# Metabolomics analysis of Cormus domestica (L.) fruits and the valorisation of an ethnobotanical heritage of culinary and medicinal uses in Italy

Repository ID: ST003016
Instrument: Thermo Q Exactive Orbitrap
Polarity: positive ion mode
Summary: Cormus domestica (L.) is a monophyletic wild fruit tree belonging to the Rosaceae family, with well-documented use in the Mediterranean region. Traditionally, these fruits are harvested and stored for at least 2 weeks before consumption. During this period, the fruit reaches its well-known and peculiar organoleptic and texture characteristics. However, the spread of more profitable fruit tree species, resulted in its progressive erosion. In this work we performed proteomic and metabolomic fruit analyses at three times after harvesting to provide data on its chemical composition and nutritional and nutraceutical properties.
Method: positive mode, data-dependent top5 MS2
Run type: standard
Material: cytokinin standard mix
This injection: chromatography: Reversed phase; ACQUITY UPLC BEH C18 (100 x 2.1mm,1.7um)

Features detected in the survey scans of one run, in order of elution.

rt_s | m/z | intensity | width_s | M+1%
803 | 128.143 | 1.5e5 | 11 | -
804 | 282.997 | 4.1e5 | 20 | -
804 | 283.999 | 3.0e5 | 19 | -
804 | 127.075 | 2.9e5 | 6 | -
804 | 279.948 | 2.2e5 | 15 | -
804 | 240.885 | 2.1e5 | 10 | -
804 | 316.901 | 1.6e5 | 16 | -
805 | 168.008 | 9.8e5 | 22 | -
805 | 151.011 | 3.6e5 | 13 | -
805 | 137.990 | 2.6e5 | 17 | -
805 | 163.983 | 1.7e5 | 6 | -
805 | 224.128 | 1.6e5 | 6 | -
806 | 169.990 | 2.4e5 | 22 | -
806 | 172.133 | 1.4e5 | 7 | -
806 | 173.961 | 3.7e5 | 28 | -
806 | 294.920 | 2.6e5 | 18 | -
806 | 288.906 | 2.6e5 | 13 | -
806 | 128.964 | 2.2e5 | 21 | -
806 | 122.929 | 2.0e5 | 43 | -
806 | 181.002 | 1.9e5 | 27 | -
806 | 280.911 | 1.6e5 | 16 | -
806 | 119.085 | 1.4e5 | 3 | -
807 | 191.972 | 1.5e6 | 38 | -
807 | 115.039 | 8.9e5 | 3 | -
807 | 164.977 | 7.0e5 | 35 | -
808 | 119.987 | 1.1e6 | 21 | -
809 | 194.007 | 6.7e5 | 19 | -
809 | 177.992 | 4.6e5 | 28 | -
809 | 281.911 | 2.6e5 | 20 | -
809 | 107.971 | 2.1e5 | 36 | -
809 | 153.045 | 1.3e5 | 4 | -
810 | 174.029 | 1.3e6 | 32 | -
810 | 203.016 | 1.9e5 | 36 | -
810 | 163.984 | 1.9e5 | 7 | -
811 | 184.989 | 7.1e5 | 38 | -
811 | 117.971 | 3.6e5 | 34 | -
811 | 127.075 | 3.3e5 | 8 | -
811 | 177.076 | 1.5e5 | 13 | -
812 | 115.039 | 9.9e5 | 6 | -
812 | 272.917 | 3.3e5 | 21 | -
